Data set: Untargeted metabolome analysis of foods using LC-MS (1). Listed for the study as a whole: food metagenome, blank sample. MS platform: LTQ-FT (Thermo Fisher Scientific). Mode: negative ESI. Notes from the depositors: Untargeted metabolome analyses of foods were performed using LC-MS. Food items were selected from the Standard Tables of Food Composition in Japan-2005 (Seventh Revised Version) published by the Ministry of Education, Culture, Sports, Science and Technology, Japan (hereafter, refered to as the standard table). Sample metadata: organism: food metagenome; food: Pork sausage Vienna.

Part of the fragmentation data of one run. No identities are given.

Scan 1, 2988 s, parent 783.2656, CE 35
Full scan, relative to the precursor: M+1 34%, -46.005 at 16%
765.2799; 3767 / 754.6389; 1575 / 751.2412; 1688 / 750.3024; 3669 / 747.1672; 652 / 746.3710; 3029 / 745.1622; 5346 / 739.4954; 4487 /
736.5757; 1887 / 720.6037; 1461 / 707.5170; 1393 / 695.3837; 1764 / 689.3204; 2712 / 667.0998; 2013 / 645.1420; 489 / 631.2408; 3073 /
618.6995; 660 / 604.2219; 623 / 510.4216; 503 / 454.4453; 889 / 448.5430; 3015 / 441.3057; 510 / 439.2812; 1117 / 306.0501; 9999 /
254.1042; 2925

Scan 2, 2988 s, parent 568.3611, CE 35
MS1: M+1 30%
551.1126; 946 / 544.9297; 352 / 509.4725; 8119 / 508.3956; 9999 / 416.4013; 230 / 283.2062; 243

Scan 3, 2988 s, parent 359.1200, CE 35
344.1964; 426 / 343.1098; 255 / 341.2005; 877 / 315.2238; 9999 / 313.0952; 232 / 297.1763; 201

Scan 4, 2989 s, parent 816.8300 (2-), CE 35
1424.4015; 406 / 1152.6799; 301 / 804.7044; 219 / 799.8481; 667 / 798.9385; 9999 / 797.8470; 331 / 789.8181; 927 / 773.4894; 559 /
772.0925; 448 / 752.7465; 279 / 744.4026; 217 / 738.4290; 258 / 721.5159; 280 / 720.7971; 4785 / 717.1370; 292 / 713.3528; 265 /
711.9370; 1767 / 681.1481; 208 / 676.4759; 202 / 672.4190; 1979 / 663.7155; 2593 / 654.3723; 586 / 645.4547; 255 / 643.4191; 296 /
508.6469; 209 / 326.1411; 265 / 293.1223; 201

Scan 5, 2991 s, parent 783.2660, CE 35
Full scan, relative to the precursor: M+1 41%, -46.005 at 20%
765.4708; 2964 / 764.6950; 1258 / 763.9205; 1553 / 752.5648; 3679 / 751.4785; 2964 / 747.2852; 1196 / 745.1305; 610 / 739.0219; 366 /
736.8015; 3752 / 721.3716; 4343 / 708.5837; 1134 / 704.9553; 951 / 695.4173; 967 / 678.0936; 1769 / 669.0879; 475 / 662.4123; 740 /
619.7715; 1171 / 573.5402; 719 / 569.1990; 871 / 565.2492; 1156 / 481.3685; 936 / 476.3731; 1529 / 391.4047; 637 / 306.1923; 9999

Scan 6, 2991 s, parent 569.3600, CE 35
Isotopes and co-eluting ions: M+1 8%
522.9582; 245 / 509.5154; 6450 / 508.4382; 9999

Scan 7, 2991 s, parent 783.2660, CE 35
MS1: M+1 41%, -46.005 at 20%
774.6117; 1351 / 766.5797; 6996 / 765.7455; 9716 / 761.0783; 9999 / 758.3474; 3186 / 752.6806; 1431 / 747.8591; 4807 / 744.9710; 1832 /
740.3298; 5615 / 738.0114; 5766 / 733.7914; 1323 / 729.4296; 1523 / 724.5485; 572 / 706.3853; 1739 / 699.5793; 1146 / 685.2973; 821 /
668.0342; 1831 / 655.2331; 384 / 653.5814; 2824 / 648.2209; 2069 / 603.6066; 1534 / 589.9724; 1882 / 579.5217; 478 / 477.1860; 3549 /
453.2052; 545 / 438.3186; 529 / 436.7343; 642 / 388.3230; 1525 / 307.3583; 1321 / 306.3572; 2561 / 237.8156; 926

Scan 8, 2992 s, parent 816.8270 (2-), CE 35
1407.0927; 373 / 798.9818; 9999 / 789.9373; 912 / 784.4354; 207 / 772.3082; 357 / 745.0984; 347 / 730.1889; 801 / 720.9525; 4631 /
712.5510; 305 / 711.9234; 1914 / 674.1241; 300 / 672.4365; 1405 / 663.4390; 1560 / 654.4758; 242 / 636.3385; 435 / 585.7032; 221 /
441.2508; 372

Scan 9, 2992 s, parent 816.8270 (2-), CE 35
1327.4874; 207 / 1309.4808; 544 / 799.8010; 506 / 799.0201; 9999 / 795.8778; 321 / 790.3874; 843 / 789.7382; 1883 / 773.2340; 1044 /
732.7100; 224 / 729.2234; 217 / 721.4618; 2418 / 720.7875; 3781 / 712.6409; 277 / 711.8032; 1398 / 697.0669; 203 / 672.4703; 300 /
663.5588; 2326 / 654.3933; 335 / 649.3597; 321 / 614.1606; 364 / 571.1391; 217 / 522.1072; 211

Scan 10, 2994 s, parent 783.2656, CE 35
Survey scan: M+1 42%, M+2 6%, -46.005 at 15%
767.7310; 998 / 766.9855; 5097 / 766.1933; 9999 / 752.2834; 1780 / 749.5594; 837 / 745.8757; 4106 / 740.5908; 2517 / 738.1069; 4116 /
735.3517; 1294 / 722.6339; 2539 / 719.7918; 1754 / 703.4895; 3967 / 702.5163; 851 / 684.8288; 2473 / 674.0298; 900 / 668.5630; 2517 /
640.5717; 4292 / 638.8267; 1876 / 622.2803; 2544 / 517.4068; 1434 / 500.5944; 4260 / 483.0762; 1012 / 476.4137; 1692 / 454.3682; 1415 /
437.2115; 3632 / 425.2857; 2152 / 350.9370; 754 / 306.1658; 2162 / 302.1340; 1220

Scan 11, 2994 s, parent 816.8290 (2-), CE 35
1309.5524; 623 / 799.9374; 823 / 798.8779; 9999 / 790.1852; 2634 / 780.8413; 530 / 776.4861; 389 / 773.2305; 1410 / 770.1589; 364 /
755.2863; 266 / 744.3134; 239 / 732.8951; 238 / 720.9908; 4873 / 711.8041; 448 / 687.2769; 434 / 672.4607; 1490 / 664.5179; 446 /
663.3109; 618 / 654.0955; 270 / 643.5615; 272 / 623.1547; 358 / 617.4402; 673 / 576.9448; 297 / 569.3931; 278 / 553.4311; 324 /
496.4919; 532 / 422.3939; 202 / 247.0897; 537

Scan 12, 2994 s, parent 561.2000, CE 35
547.8534; 1136 / 543.9124; 562 / 543.1625; 9999 / 542.3306; 3330 / 532.5772; 1167 / 531.2692; 5786 / 530.2914; 6376 / 527.3544; 624 /
526.1899; 556 / 524.9977; 1340 / 518.0443; 8163 / 515.2174; 8236 / 509.2093; 4345 / 508.4831; 8944 / 506.2346; 1763 / 503.2541; 3889 /
496.9506; 1426 / 476.9630; 1081 / 471.1175; 640 / 461.4844; 831 / 443.7664; 659 / 441.3912; 760 / 417.4620; 691 / 411.0887; 659 /
404.1998; 1288 / 397.0463; 1251 / 387.2524; 2145 / 375.1339; 2951 / 367.2057; 556 / 337.2708; 1561 / 307.1613; 696 / 303.3758; 1247 /
302.3151; 3073 / 281.2188; 2309 / 276.0370; 1050 / 269.1953; 1051

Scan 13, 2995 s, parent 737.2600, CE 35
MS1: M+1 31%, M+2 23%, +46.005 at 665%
732.7076; 3664 / 726.8028; 2507 / 719.3505; 5917 / 705.7994; 2610 / 701.6451; 4155 / 700.9081; 893 / 693.4097; 1000 / 690.9421; 9999 /
679.3469; 2317 / 677.6400; 1382 / 665.0910; 6786 / 658.9266; 2539 / 656.4355; 1120 / 648.9102; 1869 / 577.3612; 1830 / 466.7114; 1614 /
463.4777; 2744 / 455.0596; 560 / 451.4420; 1330 / 406.0609; 2058 / 394.8159; 4072 / 374.1319; 1039 / 305.7878; 856 / 301.1635; 674 /
291.1827; 3628 / 272.1209; 647 / 210.1868; 595

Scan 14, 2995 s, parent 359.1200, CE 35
341.1972; 1725 / 323.0554; 302 / 321.1304; 204 / 315.1643; 9999 / 313.0822; 522 / 296.9992; 215

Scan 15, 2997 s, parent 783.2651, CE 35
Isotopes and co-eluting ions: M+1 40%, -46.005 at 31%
767.8394; 471 / 766.5218; 9999 / 765.7438; 4611 / 760.3683; 2776 / 754.7360; 3955 / 752.0673; 1301 / 747.9447; 3103 / 746.4977; 2812 /
740.8611; 886 / 739.5678; 4650 / 738.1517; 1426 / 736.3011; 601 / 728.3817; 815 / 726.7568; 3740 / 724.5369; 471 / 722.3662; 554 /
721.3170; 3188 / 686.1259; 3769 / 668.3021; 2778 / 656.0060; 1429 / 616.5522; 1692 / 593.5606; 1055 / 584.3790; 1484 / 542.5114; 596 /
528.0602; 756 / 510.3162; 1538 / 509.2942; 1673 / 500.0806; 1266 / 491.9786; 565 / 477.1763; 929 / 434.4076; 1759 / 424.3422; 1199

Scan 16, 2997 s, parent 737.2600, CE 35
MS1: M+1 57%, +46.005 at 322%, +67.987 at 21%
727.7609; 9999 / 722.5192; 7592 / 721.7862; 2009 / 718.8535; 759 / 713.5134; 1391 / 707.6371; 525 / 701.1706; 1250 / 693.6945; 2114 /
690.8666; 2546 / 680.9875; 1316 / 679.1880; 2284 / 671.9385; 619 / 669.2158; 617 / 608.1710; 604 / 601.9957; 6996 / 538.0281; 965 /
306.1858; 1664 / 305.0125; 1618 / 260.9960; 804

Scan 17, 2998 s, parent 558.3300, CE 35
540.0215; 1012 / 523.1923; 448 / 522.1667; 784 / 513.1797; 336 / 512.5665; 851 / 511.7759; 363 / 508.4549; 9999 / 500.3871; 561 /
499.7300; 421 / 496.1896; 837 / 494.8984; 540 / 489.7173; 809 / 470.2269; 553 / 454.3484; 387 / 450.4703; 682 / 442.4484; 205 /
438.1319; 1064 / 430.2324; 222 / 407.4340; 228 / 394.0681; 453 / 387.3599; 268 / 271.9733; 343

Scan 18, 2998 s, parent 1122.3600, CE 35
1093.6567; 1765 / 1076.3763; 9999 / 1058.8114; 3589 / 900.3529; 3559 / 836.3149; 823 / 780.1490; 2768 / 507.5730; 889

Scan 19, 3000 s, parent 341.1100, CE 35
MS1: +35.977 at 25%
330.8937; 364 / 326.3112; 1282 / 325.4019; 2189 / 323.3309; 5224 / 322.2582; 2602 / 320.9929; 200 / 311.3437; 238 / 309.1894; 343 /
305.1711; 2002 / 299.1472; 520 / 297.1732; 2207 / 295.1326; 2043 / 288.2211; 341 / 283.1109; 1388 / 279.1960; 528 / 273.0067; 669 /
263.2458; 582 / 257.0124; 529 / 244.2179; 516 / 243.2988; 956 / 240.9720; 230 / 228.9429; 366 / 211.1871; 418 / 210.2691; 387 /
178.9237; 9999 / 163.9867; 217 / 161.0406; 2148 / 152.9314; 1138 / 149.0984; 273 / 142.9747; 4145 / 130.9907; 545 / 124.9288; 402 /
118.9544; 2462 / 113.0375; 2291 / 100.9863; 358

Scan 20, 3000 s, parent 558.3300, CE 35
541.0680; 233 / 540.3131; 912 / 526.4722; 594 / 524.3327; 202 / 523.1815; 221 / 522.0909; 486 / 511.9996; 672 / 508.3923; 9999 /
499.0992; 204 / 490.6711; 230 / 488.9664; 307 / 467.7650; 621 / 463.0372; 474 / 462.4199; 569 / 457.1823; 267 / 440.6577; 446 /
426.1369; 266 / 411.0750; 242 / 410.0208; 748 / 364.8325; 574 / 299.8777; 285 / 188.2169; 332 / 186.0687; 337

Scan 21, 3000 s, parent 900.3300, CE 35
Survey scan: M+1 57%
882.7315; 7231 / 877.7224; 3349 / 877.0040; 935 / 875.3113; 943 / 873.9994; 6191 / 868.3432; 2827 / 855.6395; 1369 / 843.5970; 1827 /
841.0856; 974 / 838.4523; 3254 / 836.0071; 2124 / 827.9279; 1960 / 821.9762; 2357 / 818.9161; 1586 / 809.7306; 1224 / 803.5928; 2436 /
799.3404; 2995 / 792.5061; 6957 / 786.5379; 4650 / 771.1812; 3232 / 766.2211; 4191 / 762.6954; 2020 / 750.5173; 1767 / 714.3154; 2093 /
712.1054; 1260 / 707.7962; 1889 / 695.9448; 9999 / 687.4862; 2281 / 681.4466; 1091 / 627.1900; 4362 / 603.5865; 4606 / 593.3550; 2112 /
549.3963; 3210 / 388.2641; 2130 / 306.0282; 5209 / 288.2125; 1763

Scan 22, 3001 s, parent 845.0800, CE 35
830.2570; 4860 / 827.5887; 8632 / 826.9014; 8153 / 826.0680; 7987 / 814.4736; 3515 / 809.2672; 4372 / 807.1838; 4848 / 804.1635; 1012 /
801.2823; 9999 / 792.6086; 4792 / 785.2370; 3967 / 772.8837; 2287 / 744.9592; 1446 / 680.3790; 3855 / 653.9974; 2184 / 635.3027; 3127 /
609.2716; 2536 / 546.4619; 1401 / 540.2675; 2451 / 488.1771; 5229 / 468.0218; 913 / 441.1140; 1797

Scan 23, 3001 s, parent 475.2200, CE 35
460.1344; 1543 / 458.1241; 2734 / 457.1269; 9999 / 443.0642; 2378 / 440.1151; 4397 / 438.4102; 1042 / 437.1375; 3091 / 431.0449; 1401 /
429.0482; 6376 / 421.2128; 925 / 409.6791; 365 / 408.1243; 557 / 407.2959; 1730 / 402.9765; 1861 / 401.3793; 1473 / 397.3980; 1837 /
387.1477; 8798 / 384.7101; 4655 / 378.4505; 1487 / 351.2496; 1191 / 347.0708; 332 / 343.3001; 2012 / 339.1387; 460 / 331.2121; 3261 /
327.1871; 5468 / 312.0593; 970 / 310.1954; 976 / 306.8769; 668 / 287.1841; 783 / 284.1575; 2157 / 273.3246; 527 / 261.2510; 3557 /
255.1778; 767 / 221.8666; 1153 / 198.8849; 1827 / 161.0078; 1261

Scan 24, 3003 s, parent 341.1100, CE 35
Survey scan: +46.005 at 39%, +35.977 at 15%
325.9175; 434 / 323.2530; 9999 / 320.1010; 1131 / 313.3240; 667 / 312.6642; 823 / 311.1966; 2304 / 309.1377; 216 / 306.0189; 1087 /
305.2367; 3274 / 299.2061; 1178 / 298.0693; 743 / 297.1436; 3510 / 295.1384; 1990 / 280.9084; 962 / 267.8316; 710 / 255.7622; 344 /
253.0017; 464 / 252.0055; 556 / 251.1144; 245 / 239.0926; 300 / 237.2094; 810 / 229.0287; 873 / 225.9843; 438 / 211.1573; 1006 /
209.9645; 1363 / 179.1133; 8017 / 176.9618; 252 / 164.0647; 1512 / 163.1043; 321 / 161.0436; 659 / 153.0260; 366 / 148.8880; 1706 /
143.0901; 1226 / 131.0109; 287 / 112.8689; 881

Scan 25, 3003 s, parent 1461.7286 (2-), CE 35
1914.7234; 235 / 1781.2722; 249 / 1763.1910; 270 / 1656.6405; 229 / 1443.2609; 9999 / 1434.3221; 4892 / 1431.0101; 863 / 1425.1500; 604 /
1422.1876; 686 / 1412.0276; 221 / 1387.2825; 629 / 1378.8264; 262 / 1378.1459; 1427 / 1369.6924; 307 / 1368.9924; 749 / 1347.1782; 217 /
1338.5662; 651 / 1287.0808; 228 / 1277.6858; 589 / 1273.4382; 337 / 1272.8237; 388 / 1264.0691; 744 / 1228.6663; 336 / 1128.9915; 330 /
1100.5297; 370

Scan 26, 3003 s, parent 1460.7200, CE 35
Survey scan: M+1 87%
1442.6217; 9999 / 1436.8810; 226 / 1433.6304; 8085 / 1430.6639; 384 / 1422.1783; 455 / 1420.5219; 717 / 1411.7218; 433 / 1386.6879; 1075 /
1377.8484; 2281 / 1355.7803; 241 / 1331.8749; 273 / 1328.5955; 548 / 1277.3014; 497 / 1263.6552; 666 / 1255.2257; 1296 / 1219.7085; 376 /
1211.7983; 818 / 1164.1594; 632 / 1146.2529; 817 / 1100.6768; 389 / 993.7194; 276

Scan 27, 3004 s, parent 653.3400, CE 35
649.8641; 1457 / 639.6014; 3735 / 636.1533; 1726 / 635.3205; 9726 / 617.3903; 4699 / 609.0328; 9027 / 607.3835; 856 / 606.6331; 9999 /
590.0102; 1019 / 585.3862; 1383 / 581.9556; 546 / 562.9753; 6996 / 552.9797; 2619 / 543.3757; 3462 / 529.2833; 2697 / 519.0291; 691 /
517.4534; 1164 / 491.2879; 2048 / 487.5327; 1340 / 477.4454; 2405 / 473.2497; 606 / 465.1683; 1769 / 459.4346; 1315 / 457.8962; 1000 /
360.1613; 1196 / 347.1553; 547 / 329.3361; 1194 / 317.3490; 1169 / 311.2647; 4184 / 294.6831; 2885 / 221.2566; 1110

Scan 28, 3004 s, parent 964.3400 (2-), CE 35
1919.3058; 2265 / 1896.8024; 4074 / 1522.8492; 1822 / 1312.6200; 1118 / 1136.0383; 3823 / 1133.6473; 5288 / 946.5760; 9999 / 945.4056; 3227 /
942.5771; 3103 / 939.5629; 4052 / 932.1349; 1698 / 928.1427; 2030 / 917.7924; 5244 / 915.6851; 1056 / 914.5997; 1185 / 882.9391; 2600 /
860.0367; 2164 / 827.3071; 2450 / 804.5314; 8407 / 796.7440; 4443 / 770.6405; 2744 / 765.5156; 2055 / 761.5378; 4375 / 757.5420; 5112 /
723.8251; 1017 / 675.8119; 1417 / 640.3971; 992 / 628.7643; 3296 / 625.5419; 4692 / 622.2180; 991 / 581.0440; 1263 / 554.3727; 2160 /
411.1070; 1739 / 358.3318; 2163 / 307.0753; 1717 / 306.1948; 3840

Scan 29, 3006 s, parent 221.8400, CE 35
206.0001; 2301 / 204.7860; 382 / 203.8004; 9999 / 194.0655; 341 / 185.9516; 522 / 183.1241; 323 / 179.0322; 399 / 177.9882; 461 /
176.9167; 828 / 174.9072; 576 / 164.9313; 459 / 149.0497; 578 / 142.8990; 273 / 123.0491; 352 / 110.9161; 304

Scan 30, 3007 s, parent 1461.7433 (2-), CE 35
1780.6876; 203 / 1444.2684; 233 / 1443.1698; 9999 / 1442.5143; 463 / 1437.2257; 264 / 1434.9218; 294 / 1434.0560; 2405 / 1428.3561; 594 /
1425.1534; 217 / 1421.4103; 257 / 1407.3071; 202 / 1386.7700; 471 / 1378.1613; 1116 / 1360.1150; 266 / 1338.1892; 238 / 1317.1437; 220 /
1264.1609; 503 / 1155.3020; 555 / 1137.4044; 482 / 953.3733; 228

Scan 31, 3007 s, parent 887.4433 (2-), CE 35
1228.8782; 1045 / 869.8682; 272 / 861.8463; 1509 / 857.3940; 1047 / 850.6116; 976 / 832.5838; 1705 / 804.6240; 209 / 797.1409; 1374 /
758.0660; 1597 / 754.8318; 1620 / 734.3183; 504 / 724.6035; 567 / 704.5705; 850 / 680.3193; 288 / 649.3796; 397 / 647.5352; 397 /
636.2933; 361 / 614.2817; 9999 / 613.3146; 2785 / 598.0613; 362 / 595.4926; 487 / 580.2776; 1451 / 570.4570; 1311 / 569.3661; 2239 /
553.3391; 479 / 540.4438; 255 / 526.3592; 443 / 525.4117; 362 / 521.1967; 540 / 510.2072; 201 / 468.9551; 958 / 448.2710; 201 /
417.9965; 857 / 378.3376; 1443 / 356.2308; 522 / 307.2496; 449

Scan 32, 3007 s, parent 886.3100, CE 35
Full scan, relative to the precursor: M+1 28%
869.7961; 431 / 867.7184; 306 / 850.0575; 251 / 842.5629; 1054 / 841.3024; 431 / 822.2239; 617 / 804.9909; 433 / 757.2929; 1794 /
733.0919; 361 / 723.2808; 1423 / 661.2945; 204 / 636.4423; 2142 / 613.2435; 9999 / 610.2386; 507 / 592.3441; 916 / 579.4799; 254 /
569.2620; 2213 / 565.4012; 283 / 470.3310; 246 / 467.2027; 382 / 388.1915; 412 / 361.0903; 304 / 306.2987; 488 / 272.1407; 449

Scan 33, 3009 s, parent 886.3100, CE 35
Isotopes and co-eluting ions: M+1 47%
868.6951; 298 / 864.7326; 298 / 849.5245; 242 / 840.0168; 460 / 827.3635; 233 / 824.0014; 450 / 808.4957; 241 / 757.1800; 1681 /
724.1110; 337 / 723.3976; 856 / 712.4510; 378 / 705.3016; 224 / 648.3420; 202 / 636.3836; 3957 / 614.0141; 273 / 613.2868; 9999 /
598.3173; 375 / 597.3851; 534 / 592.4134; 1384 / 579.3124; 413 / 569.2628; 1354 / 553.1004; 666 / 525.4483; 318 / 491.3628; 396 /
467.4255; 559 / 433.1794; 268 / 432.2825; 519 / 377.2953; 237 / 346.9831; 636 / 306.1852; 1067 / 297.2541; 269

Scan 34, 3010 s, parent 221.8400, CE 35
208.9635; 1847 / 207.1072; 3999 / 205.9885; 366 / 205.0038; 3291 / 194.1283; 1439 / 193.0270; 2342 / 188.1154; 2822 / 178.0085; 1959 /
177.2029; 9999 / 175.0217; 3693 / 163.9351; 1604 / 162.9593; 847 / 148.9388; 1833 / 132.0463; 473 / 131.1362; 1276 / 125.9514; 2573 /
110.8975; 1299

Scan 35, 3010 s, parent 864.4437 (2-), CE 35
1409.0612; 221 / 1390.8531; 212 / 855.1804; 366 / 849.5571; 9999 / 848.4209; 230 / 846.5377; 310 / 845.6017; 1643 / 842.4551; 656 /
840.4760; 3674 / 834.4837; 2114 / 827.4790; 460 / 820.0358; 218 / 784.2802; 239 / 783.4752; 214 / 782.3290; 441 / 723.0767; 306 /
704.0530; 2162 / 559.2031; 342

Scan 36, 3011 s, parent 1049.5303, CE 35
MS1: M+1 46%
1031.4688; 288 / 1020.2964; 422 / 1019.1078; 324 / 934.5480; 9999 / 858.6124; 436 / 857.9325; 630 / 856.0168; 262 / 806.3448; 528 /
743.4879; 1355 / 616.0354; 216 / 615.3624; 701 / 391.4689; 252

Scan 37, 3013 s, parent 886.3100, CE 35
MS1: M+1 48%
868.4077; 222 / 867.7211; 857 / 864.5016; 234 / 839.9865; 513 / 796.7812; 328 / 789.9066; 337 / 757.2778; 800 / 723.3466; 2654 /
711.5864; 253 / 636.3585; 2610 / 613.3098; 9999 / 610.4843; 360 / 592.3748; 402 / 579.2786; 366 / 569.9915; 357 / 569.3128; 878 /
537.5626; 246 / 535.3602; 305 / 525.4481; 480 / 479.5320; 251 / 390.1737; 426 / 371.9086; 206 / 336.6773; 224 / 306.1556; 417

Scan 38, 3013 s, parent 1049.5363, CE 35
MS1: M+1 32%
934.4664; 9999 / 890.6415; 232 / 858.5328; 346 / 743.4940; 469 / 615.2885; 1153 / 436.4846; 309 / 419.1325; 229

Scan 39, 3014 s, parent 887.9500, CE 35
869.7867; 1087 / 869.0071; 2210 / 866.5188; 571 / 865.2686; 1997 / 842.2875; 523 / 824.2354; 508 / 821.9548; 665 / 796.5571; 518 /
784.3521; 350 / 774.4341; 547 / 759.6740; 500 / 758.1758; 718 / 724.1486; 519 / 713.7579; 454 / 711.2924; 412 / 707.0945; 612 /
680.4600; 1017 / 662.3395; 466 / 638.5475; 1424 / 637.4028; 1186 / 636.3448; 506 / 614.4343; 9999 / 613.5252; 6513 / 610.3561; 325 /
593.5182; 564 / 569.2097; 403 / 556.5274; 422 / 553.2247; 979 / 514.3527; 338 / 493.6860; 551 / 440.4002; 422 / 430.1288; 448 /
374.2228; 398 / 354.9501; 395 / 306.1721; 1983 / 271.9594; 615

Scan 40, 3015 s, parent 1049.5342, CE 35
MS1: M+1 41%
1032.3257; 205 / 1031.4789; 359 / 987.6033; 278 / 958.3574; 441 / 934.5674; 9999 / 916.3997; 213 / 890.5819; 408 / 858.5739; 999 /
824.7561; 258 / 822.2849; 876 / 807.4305; 207 / 761.5331; 530 / 746.4002; 205 / 744.8936; 228 / 743.3489; 1122 / 724.7172; 206 /
634.5178; 262 / 616.7353; 216 / 615.3915; 853 / 436.4082; 341 / 422.3842; 258
